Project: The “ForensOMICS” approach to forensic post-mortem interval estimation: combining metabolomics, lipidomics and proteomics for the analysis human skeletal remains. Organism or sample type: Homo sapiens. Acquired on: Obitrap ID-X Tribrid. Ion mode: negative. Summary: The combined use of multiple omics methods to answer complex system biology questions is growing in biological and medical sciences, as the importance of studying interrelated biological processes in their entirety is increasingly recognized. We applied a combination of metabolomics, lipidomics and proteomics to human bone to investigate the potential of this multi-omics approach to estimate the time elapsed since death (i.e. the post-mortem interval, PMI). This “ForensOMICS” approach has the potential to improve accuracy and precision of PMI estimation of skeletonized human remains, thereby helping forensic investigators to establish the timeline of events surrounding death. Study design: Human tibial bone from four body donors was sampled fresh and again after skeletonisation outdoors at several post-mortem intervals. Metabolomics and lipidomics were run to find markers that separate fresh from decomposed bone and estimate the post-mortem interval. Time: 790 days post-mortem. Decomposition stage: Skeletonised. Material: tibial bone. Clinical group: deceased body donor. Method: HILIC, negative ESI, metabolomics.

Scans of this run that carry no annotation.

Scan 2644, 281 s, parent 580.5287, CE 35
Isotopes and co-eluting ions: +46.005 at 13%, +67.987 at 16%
88.0941[37]  102.0728[37]  104.9469[38]  123.9994[35]  228.0613[40]  271.8798[48]
281.2475[38]  298.2456[98]  298.2745[100]  299.2578[54]  333.0418[42]  580.5323[59]

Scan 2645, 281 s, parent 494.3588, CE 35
95.0595[73]  118.9914[99]  214.1565[76]  216.1730[76]  222.0618[79]  240.2394[72]
251.9079[79]  252.2150[71]  329.1204[95]  373.6632[100]

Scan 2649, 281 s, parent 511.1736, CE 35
94.8663[17]  102.9561[30]  112.9850[31]  238.9309[23]  253.0254[19]  306.9158[20]
333.0714[100]  365.0872[22]  465.1690[62]

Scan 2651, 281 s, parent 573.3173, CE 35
78.9533[32]  94.9732[38]  112.9851[100]  132.9080[38]  164.9262[100]  321.1909[38]
366.7030[36]  435.4676[42]

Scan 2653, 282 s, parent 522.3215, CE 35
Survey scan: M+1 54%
77.6583[19]  107.6782[22]  164.3221[24]  173.4006[47]  173.4097[100]  201.1651[22]
210.9585[24]  354.8506[23]

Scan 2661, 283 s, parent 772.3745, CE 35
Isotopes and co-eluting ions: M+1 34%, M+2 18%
100.9330[49]  115.9200[54]  147.9118[22]  158.9746[74]  185.8008[24]  220.9395[24]
275.2143[27]  282.0868[27]  363.9391[25]  366.8831[26]  462.2859[65]  594.3802[100]
704.2547[35]  762.3218[27]

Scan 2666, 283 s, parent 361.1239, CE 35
61.9878[100]  66.4662[7]  102.6336[8]  121.4018[9]  173.4026[61]  173.4120[26]
332.3668[8]

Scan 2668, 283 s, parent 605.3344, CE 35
100.9330[89]  108.8429[13]  115.9200[39]  158.9746[100]  236.9624[14]  325.9637[14]

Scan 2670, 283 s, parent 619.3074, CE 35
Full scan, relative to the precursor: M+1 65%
100.9332[100]  115.9200[96]  158.9745[77]  206.2118[44]  272.9319[49]  333.3080[52]
424.8463[55]  454.1429[44]  471.5578[43]

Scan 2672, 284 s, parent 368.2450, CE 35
109.0229[26]  124.0690[20]  165.9870[21]  183.0500[27]  207.0589[21]  224.0759[59]
252.3142[25]  252.9236[24]  254.8328[23]  296.0967[92]  311.9091[25]  324.0916[100]

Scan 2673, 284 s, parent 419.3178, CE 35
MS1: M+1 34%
89.0238[100]  148.9562[76]  216.9423[45]  289.0067[34]  354.2540[38]  357.2820[75]

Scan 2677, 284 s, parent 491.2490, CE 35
74.9570[10]  86.0618[10]  100.9330[100]  115.9200[67]  117.0632[11]  118.8381[10]
137.8569[12]  158.9746[97]  233.7582[11]  331.2666[16]  414.5005[11]  445.3524[28]

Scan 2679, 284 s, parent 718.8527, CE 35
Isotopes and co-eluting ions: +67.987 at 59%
88.9638[44]  113.9134[53]  126.9808[45]  174.9561[100]  234.7410[48]  283.7664[46]
284.1971[49]  289.7382[48]  309.7876[46]  575.4163[56]

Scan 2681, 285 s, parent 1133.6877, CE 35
108.8574[17]  118.1459[21]  130.9715[24]  159.9854[21]  180.1896[27]  271.2072[29]
331.3538[28]  383.8224[31]  588.3276[29]  699.7475[32]  787.1052[30]  1080.7841[29]
1133.6864[100]

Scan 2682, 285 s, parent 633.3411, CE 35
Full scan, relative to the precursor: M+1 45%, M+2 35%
142.0406[95]  153.1946[95]  252.0085[89]  399.3661[100]  401.4332[95]  463.1327[93]

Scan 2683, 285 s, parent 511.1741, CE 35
92.9823[24]  102.9562[90]  107.1213[21]  112.9849[34]  120.9666[22]  148.8224[23]
238.9299[28]  260.8818[26]  306.8577[27]  315.0616[31]  333.0712[48]  364.1558[23]
446.8745[23]  465.1689[100]

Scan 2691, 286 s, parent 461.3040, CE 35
187.7844[5]  228.1633[5]  232.1166[5]  304.7941[6]  408.4929[7]  446.3403[5]
461.3044[100]

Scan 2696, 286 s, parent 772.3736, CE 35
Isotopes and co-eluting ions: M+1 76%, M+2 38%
91.9260[14]  100.9330[44]  132.9080[19]  155.1845[23]  158.9745[64]  320.1336[27]
462.2842[66]  493.0422[26]  594.3813[100]  607.4598[26]  726.4776[50]

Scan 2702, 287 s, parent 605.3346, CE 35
88.9275[16]  100.9330[100]  107.0546[18]  112.9849[21]  115.9202[57]  143.1166[18]
154.1358[18]  158.9746[91]  174.1260[16]  194.7652[15]  214.1584[16]  387.2740[19]
543.9187[19]  547.1793[17]

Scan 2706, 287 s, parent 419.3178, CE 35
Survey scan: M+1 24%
89.0238[100]  116.8396[21]  145.0667[19]  148.9558[23]  284.9306[33]  311.3372[21]
357.2823[41]  368.1542[19]

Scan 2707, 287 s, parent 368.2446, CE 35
142.9567[20]  199.0443[23]  213.0235[18]  224.0758[70]  268.0641[21]  296.0967[45]
324.0917[100]  324.9833[20]  327.8742[20]  345.3238[24]

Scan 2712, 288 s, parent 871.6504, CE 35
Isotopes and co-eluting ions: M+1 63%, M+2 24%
99.0001[9]  118.9676[7]  126.0560[8]  136.0185[7]  168.0415[15]  173.9324[8]
212.1035[10]  267.3226[11]  457.1865[10]  560.0162[11]  806.7297[11]  811.6300[100]

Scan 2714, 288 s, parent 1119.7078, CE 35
122.0288[21]  133.8198[22]  134.0273[21]  162.8815[25]  216.8948[26]  241.0371[26]
319.8346[29]  343.7754[32]  393.8241[26]  453.0234[33]  766.6673[32]  1119.7081[100]

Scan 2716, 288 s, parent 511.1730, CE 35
74.0878[15]  102.9561[42]  112.9853[20]  213.9483[17]  255.1918[18]  315.0613[23]
333.0720[100]  386.8694[19]  430.8973[18]  465.1678[75]  468.7346[20]

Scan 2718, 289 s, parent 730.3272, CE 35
100.9338[75]  115.9208[27]  158.9753[52]  202.9843[22]  215.2727[21]  387.1235[23]
403.3874[21]  462.2887[78]  552.3395[95]  594.3842[64]  684.4363[100]

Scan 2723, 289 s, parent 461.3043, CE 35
75.9093[10]  100.0821[12]  134.0057[12]  150.8995[11]  150.9495[11]  178.0629[14]
461.3042[100]

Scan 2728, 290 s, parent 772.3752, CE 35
100.9330[86]  112.0442[36]  115.9202[52]  121.9252[33]  122.0670[30]  158.9743[100]
209.8199[45]  282.8951[52]  316.0097[56]  363.9733[52]  371.7605[50]  462.2849[83]
594.3810[100]  745.5173[54]

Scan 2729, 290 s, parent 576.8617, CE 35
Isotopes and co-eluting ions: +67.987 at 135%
174.9552[100]  201.0392[26]  230.2335[27]  261.1992[24]  304.9121[100]  444.0099[28]
491.6783[33]

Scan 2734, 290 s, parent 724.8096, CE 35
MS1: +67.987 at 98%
112.9854[54]  128.1425[43]  154.0758[40]  244.2965[41]  248.9006[100]  248.9606[61]
287.1391[46]  367.2950[44]  368.1581[43]  411.4603[49]  452.8626[65]  532.8469[46]
551.8271[57]  666.2503[42]

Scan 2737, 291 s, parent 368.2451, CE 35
136.9138[16]  164.0914[18]  199.0443[31]  224.0762[57]  266.0127[22]  296.0965[50]
324.0916[100]

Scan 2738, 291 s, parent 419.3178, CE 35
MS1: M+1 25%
78.9847[28]  89.0238[100]  148.9560[62]  216.9432[42]  223.9882[29]

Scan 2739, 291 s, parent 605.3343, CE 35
88.0329[17]  100.9330[100]  112.9849[37]  115.9200[52]  158.9745[96]  304.7426[18]
440.9437[19]  460.4590[15]  490.1293[19]

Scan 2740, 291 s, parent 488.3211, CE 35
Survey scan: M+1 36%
102.9686[100]  200.0284[82]  268.1288[92]  379.0435[91]

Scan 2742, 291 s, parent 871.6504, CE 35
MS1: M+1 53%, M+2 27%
97.0317[6]  100.0684[4]  102.8713[5]  105.0977[4]  113.9899[6]  129.1204[7]
167.2121[7]  168.0425[11]  208.0487[8]  263.0936[11]  304.6963[11]  472.4902[11]
811.6307[100]

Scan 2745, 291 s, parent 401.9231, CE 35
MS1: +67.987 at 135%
65.8967[32]  74.0156[29]  129.9749[100]  151.0189[37]  191.1958[34]  205.9243[32]

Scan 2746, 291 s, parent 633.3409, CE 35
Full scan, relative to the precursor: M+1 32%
94.0578[78]  156.0549[74]  190.1351[100]  252.9828[86]  282.3185[88]  462.3287[84]
465.0548[79]  475.4842[90]  506.9485[85]  596.5097[84]

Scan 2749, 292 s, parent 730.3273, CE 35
100.9334[33]  115.9208[26]  158.9758[35]  310.1606[16]  313.3753[18]  390.1672[16]
462.2878[100]  464.4702[19]  487.4203[17]  552.3383[54]  594.3355[17]  594.3862[52]
663.5280[21]  684.4344[58]

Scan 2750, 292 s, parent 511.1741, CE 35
88.9946[29]  102.9561[42]  122.0773[26]  145.0916[31]  183.9682[27]  220.8656[26]
238.2944[30]  238.9309[46]  315.0609[57]  333.0725[100]  465.1682[89]

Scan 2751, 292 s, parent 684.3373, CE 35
112.9849[100]  136.8750[45]  149.0073[41]  158.0276[44]  267.1314[45]  335.9008[43]
460.0278[43]  475.1100[41]  506.3210[58]  553.3732[46]  578.6530[53]  616.8224[49]
631.3602[45]  638.4174[70]

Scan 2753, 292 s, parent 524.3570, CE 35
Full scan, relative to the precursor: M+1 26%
72.9898[61]  299.9208[72]  309.1326[100]  455.4086[73]  467.0529[80]

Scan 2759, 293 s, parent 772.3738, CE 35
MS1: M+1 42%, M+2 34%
100.9330[78]  115.9198[44]  135.8682[29]  153.9208[30]  158.9744[100]  215.2417[38]
341.6996[43]  385.6580[34]  458.8121[34]  462.2842[93]  557.1119[39]  558.3757[43]
594.3804[94]  726.4813[47]

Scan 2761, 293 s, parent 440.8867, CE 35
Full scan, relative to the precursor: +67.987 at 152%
67.9056[31]  105.0197[32]  123.0001[30]  128.8931[32]  174.9550[100]  177.1031[36]
304.9128[66]  420.2628[35]

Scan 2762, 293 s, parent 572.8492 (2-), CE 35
147.2915[27]  147.3003[32]  147.3098[81]  147.3191[45]  147.3286[29]  173.4021[100]
173.4116[61]  174.9548[28]  242.9416[26]  460.8062[28]  526.3349[36]  760.8564[25]
859.9452[31]  1126.6353[30]

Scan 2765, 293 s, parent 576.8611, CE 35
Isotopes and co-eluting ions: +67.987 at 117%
82.9727[18]  95.0536[19]  142.0084[19]  160.1872[21]  174.9551[36]  261.0449[20]
304.9121[100]  368.7512[20]  399.2866[20]  449.7508[24]  521.2664[23]

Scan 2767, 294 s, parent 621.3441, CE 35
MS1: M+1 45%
100.9330[92]  115.9200[27]  158.9746[100]  162.1170[24]  358.2736[20]  466.2062[26]
479.9523[24]  509.6755[26]

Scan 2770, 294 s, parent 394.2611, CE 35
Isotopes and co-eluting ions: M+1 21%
74.9665[45]  83.0255[39]  87.9684[42]  87.9725[36]  116.0499[100]  192.2365[47]
218.9593[44]  224.8163[38]  252.7601[42]  259.9697[54]

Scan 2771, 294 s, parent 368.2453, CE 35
124.0439[21]  183.0496[36]  199.0446[43]  213.8173[25]  224.0762[49]  268.0062[21]
268.0661[25]  269.2450[19]  296.0967[71]  298.1929[23]  324.0915[100]

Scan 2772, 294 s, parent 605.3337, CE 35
100.9330[100]  115.9200[48]  120.8374[20]  158.9746[73]  269.0642[16]  281.7289[16]
312.0044[20]  312.3569[17]  460.1410[16]

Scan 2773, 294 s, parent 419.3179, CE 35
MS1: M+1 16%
89.0238[100]  100.0026[34]  132.0015[34]  148.9561[85]  165.8551[31]  218.9051[33]
242.1888[31]  357.2820[48]  375.2731[47]  387.8438[37]

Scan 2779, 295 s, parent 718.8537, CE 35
105.9280[44]  159.0655[53]  174.9561[100]  211.9422[42]  242.9434[81]  293.0530[46]
510.3811[61]  683.7980[47]

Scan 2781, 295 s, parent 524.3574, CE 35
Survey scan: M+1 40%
79.3486[12]  89.2524[11]  91.2522[11]  92.6808[10]  101.5865[12]  119.1427[10]
124.2247[11]  129.9158[10]  156.2101[11]  172.6519[14]  173.4045[100]  334.0871[12]

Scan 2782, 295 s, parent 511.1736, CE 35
84.9781[19]  95.1309[23]  102.9562[46]  112.9849[29]  248.8988[25]  281.7595[20]
306.9177[25]  315.0614[44]  315.2219[21]  333.0714[87]  465.1684[100]

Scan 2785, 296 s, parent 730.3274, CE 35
100.9336[29]  158.9753[54]  210.0488[26]  232.1908[24]  376.0810[23]  456.7988[29]
462.2879[86]  539.3062[25]  552.3371[45]  594.3859[75]  628.7183[22]  669.7619[24]
684.4362[100]  706.3352[26]

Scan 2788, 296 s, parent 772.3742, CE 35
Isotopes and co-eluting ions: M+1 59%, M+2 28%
100.9330[69]  107.9686[27]  110.0498[25]  115.9200[43]  120.0572[32]  129.0935[33]
138.1322[31]  158.9743[100]  171.0415[39]  229.0439[48]  594.3798[71]

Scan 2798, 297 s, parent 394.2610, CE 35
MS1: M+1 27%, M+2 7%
113.8751[16]  116.0499[100]  191.9452[43]  218.8376[18]  238.8432[20]  257.2167[19]
358.3559[19]

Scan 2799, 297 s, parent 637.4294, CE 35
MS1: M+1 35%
97.0108[78]  112.9853[100]  199.0866[80]  201.0128[80]  311.1150[72]  599.6341[87]

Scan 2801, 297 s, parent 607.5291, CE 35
85.8762[44]  98.0930[38]  138.0305[38]  184.1745[43]  204.9350[42]  299.2579[43]
325.2732[100]  368.0958[56]  442.4038[42]  477.4676[41]  518.9740[56]  535.9566[47]
594.8456[50]  607.5289[94]

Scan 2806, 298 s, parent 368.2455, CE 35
107.9535[22]  194.0661[24]  224.0756[57]  240.2040[24]  244.9217[23]  268.0648[37]
296.0972[49]  324.0915[100]

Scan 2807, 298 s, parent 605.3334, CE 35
100.9330[100]  102.0324[11]  112.9853[16]  115.9201[50]  118.1271[13]  158.9746[83]
322.2422[13]  367.7831[13]  390.3201[13]  459.2888[14]  554.4453[15]

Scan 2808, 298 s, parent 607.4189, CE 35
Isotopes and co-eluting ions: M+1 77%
100.9329[69]  158.9743[77]  242.8050[57]  270.0008[52]  325.2734[100]  384.1761[58]
546.7721[56]

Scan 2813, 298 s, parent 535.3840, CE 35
83.0084[31]  89.0239[100]  134.0472[38]  206.1749[34]  206.2632[40]  377.4398[34]
381.9758[34]  466.0786[37]

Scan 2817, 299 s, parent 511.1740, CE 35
102.9564[59]  110.8906[18]  112.9850[34]  131.1167[20]  156.9243[17]  238.9307[29]
245.0237[18]  257.9199[21]  315.0611[32]  333.0717[100]  426.4313[18]  465.1689[48]
473.1714[18]  508.9413[21]

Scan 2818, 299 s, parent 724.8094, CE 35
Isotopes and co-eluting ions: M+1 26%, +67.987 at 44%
96.0549[46]  207.2553[48]  248.8996[100]  248.9609[47]  316.8879[64]  384.8755[67]
398.7706[53]  444.5398[58]  452.8620[47]  485.3655[50]

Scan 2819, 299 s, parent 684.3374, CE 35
84.9408[40]  89.9660[35]  108.0195[38]  112.9850[100]  119.0621[38]  124.1596[52]
133.0457[39]  164.1465[37]  198.9677[36]  259.0321[40]  373.7548[41]  506.3180[74]
589.5187[43]  638.4159[51]

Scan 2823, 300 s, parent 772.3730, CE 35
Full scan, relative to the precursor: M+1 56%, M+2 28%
100.9331[50]  115.9201[28]  158.9744[73]  192.1811[27]  204.2303[24]  374.1122[28]
462.2847[39]  471.5303[32]  564.1445[29]  582.8718[30]  594.3823[100]  647.3373[33]
726.4752[61]  728.4940[27]

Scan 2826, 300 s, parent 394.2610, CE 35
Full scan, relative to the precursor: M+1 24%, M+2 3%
77.0671[44]  116.0501[92]  133.0986[39]  133.8733[46]  190.0104[43]  191.9450[100]
331.2173[41]

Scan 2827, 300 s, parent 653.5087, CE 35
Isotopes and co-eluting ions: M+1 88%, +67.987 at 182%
80.0149[56]  266.8131[55]  357.3214[58]  653.5121[100]

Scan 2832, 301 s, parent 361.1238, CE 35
61.9879[100]  63.0387[7]  276.7123[8]  304.9451[8]

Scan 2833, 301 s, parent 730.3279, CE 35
93.0050[21]  100.9334[23]  154.8754[20]  158.9753[50]  297.9022[24]  342.2621[25]
359.9305[21]  373.3930[22]  462.2875[100]  469.2030[21]  552.3389[64]  594.3835[44]
598.4520[24]  684.4355[55]

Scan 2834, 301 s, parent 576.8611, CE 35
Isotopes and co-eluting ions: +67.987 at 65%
102.0651[20]  165.0648[27]  174.9553[79]  183.2165[23]  275.1393[21]  304.9126[100]

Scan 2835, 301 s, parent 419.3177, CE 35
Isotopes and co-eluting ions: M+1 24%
74.0875[34]  89.0239[100]  110.9001[21]  148.9560[38]  247.1819[32]  271.1596[24]
357.2819[64]  403.9264[22]  405.9649[27]

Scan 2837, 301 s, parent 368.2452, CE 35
199.0442[37]  224.0762[67]  255.9662[24]  268.0658[43]  296.0973[59]  324.0923[100]

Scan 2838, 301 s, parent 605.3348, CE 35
100.9330[100]  112.9851[19]  114.1384[14]  115.9202[45]  158.9746[86]  203.8232[18]
211.9042[15]

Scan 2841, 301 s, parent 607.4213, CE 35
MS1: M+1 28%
78.4223[19]  80.3174[16]  86.8549[18]  102.1347[16]  115.4558[16]  147.2926[24]
147.3010[39]  147.3105[72]  147.3194[38]  147.3292[24]  147.3383[20]  173.4034[100]
173.4126[31]  218.0643[17]

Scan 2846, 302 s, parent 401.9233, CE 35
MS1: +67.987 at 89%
93.0727[31]  127.8927[32]  129.9751[100]  139.0049[28]  148.0838[31]  183.1366[33]
246.7273[40]  307.6979[31]  347.8864[30]

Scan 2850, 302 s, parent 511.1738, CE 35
92.0611[24]  102.9561[37]  144.1798[23]  238.9309[25]  256.3033[24]  260.8813[50]
306.9167[38]  333.0717[100]  396.8361[27]  401.8912[25]  428.9971[24]  465.1683[73]
472.8861[27]  499.7677[24]

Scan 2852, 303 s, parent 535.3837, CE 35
89.0238[100]  89.0918[37]  92.8856[27]  100.9328[45]  109.0947[29]  137.8704[29]
146.8560[29]  171.0548[29]  346.0497[38]  346.2191[36]  368.9095[31]  401.0273[31]
458.0649[29]

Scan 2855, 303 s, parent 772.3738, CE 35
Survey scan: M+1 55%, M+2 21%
95.1109[29]  100.9330[89]  109.1227[29]  115.9199[72]  158.9746[100]  166.8870[38]
179.7874[39]  195.1752[35]  212.1194[36]  270.9675[36]  368.8388[48]  462.2828[91]
594.3820[100]  726.4797[45]

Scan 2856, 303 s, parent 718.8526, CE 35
145.8503[30]  174.9565[100]  242.9433[42]  284.1689[33]  294.7277[35]  304.6757[30]
310.8699[48]  350.3109[36]  360.8166[38]  376.3913[36]  514.5132[39]  617.0315[35]

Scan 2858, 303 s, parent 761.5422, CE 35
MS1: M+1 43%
94.0497[7]  168.0421[32]  191.8528[9]  201.0240[10]  204.9532[10]  249.7494[11]
309.0868[10]  326.8529[10]  406.0786[12]  665.2202[13]  678.8614[11]  701.5215[100]

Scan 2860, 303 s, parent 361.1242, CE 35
61.9878[100]  63.4573[6]  67.4594[7]  68.5128[7]  80.6988[8]  83.1771[6]
94.6428[8]  150.7723[7]  167.1108[7]  172.3133[7]  173.4009[26]  173.4105[46]
203.6228[8]  289.9390[8]

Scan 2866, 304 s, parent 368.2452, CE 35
111.0275[17]  126.1092[15]  199.0440[30]  224.0762[46]  251.9974[21]  296.0959[30]
324.0916[100]

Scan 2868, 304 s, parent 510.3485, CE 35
94.8969[77]  165.0803[100]  180.8450[97]  232.1640[88]  390.8499[88]

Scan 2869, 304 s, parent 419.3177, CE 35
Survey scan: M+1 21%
68.0307[21]  83.9660[19]  89.0238[100]  148.9560[38]  196.1587[20]  209.2230[22]
357.2814[40]  375.7972[23]

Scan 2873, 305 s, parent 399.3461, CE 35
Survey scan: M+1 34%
94.0280[27]  102.0810[27]  160.0857[26]  173.1775[33]  198.1901[34]  399.3467[100]

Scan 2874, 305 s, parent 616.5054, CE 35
154.0582[5]  333.9781[5]  369.9207[6]  375.2372[12]  462.2859[9]  480.2955[100]
488.5469[5]  554.3126[9]  570.3451[63]

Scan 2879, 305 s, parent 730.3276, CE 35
92.1216[20]  100.9337[57]  103.8776[25]  131.8556[22]  158.9759[69]  170.0808[23]
198.7629[22]  199.7832[21]  280.1017[22]  462.2882[91]  477.4271[22]  552.3379[100]
594.3862[84]  684.4365[94]

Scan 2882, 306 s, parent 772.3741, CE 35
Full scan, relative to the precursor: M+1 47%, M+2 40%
92.8581[16]  100.9329[69]  109.0811[20]  115.9200[45]  116.1418[22]  158.9744[67]
184.1437[27]  276.0352[29]  462.2847[79]  506.7555[34]  594.3798[100]  726.4769[57]

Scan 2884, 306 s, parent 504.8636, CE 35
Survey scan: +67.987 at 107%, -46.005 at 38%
69.0592[82]  80.0724[81]  164.9262[92]  174.0571[74]  174.9555[100]  180.8051[82]
242.9432[82]  270.2238[83]  357.8262[81]  486.9886[87]

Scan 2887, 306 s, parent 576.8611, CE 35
124.0850[24]  170.8004[20]  174.9551[100]  281.2469[69]  282.2511[25]  294.2150[24]
304.9124[87]  311.2218[44]  312.2251[48]

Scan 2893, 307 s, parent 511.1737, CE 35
77.0011[18]  102.9561[62]  106.9396[21]  112.9850[39]  170.9432[24]  260.8799[31]
306.9180[61]  315.0613[32]  333.0717[100]  339.8752[23]  381.9837[29]  390.3784[24]
465.1691[83]
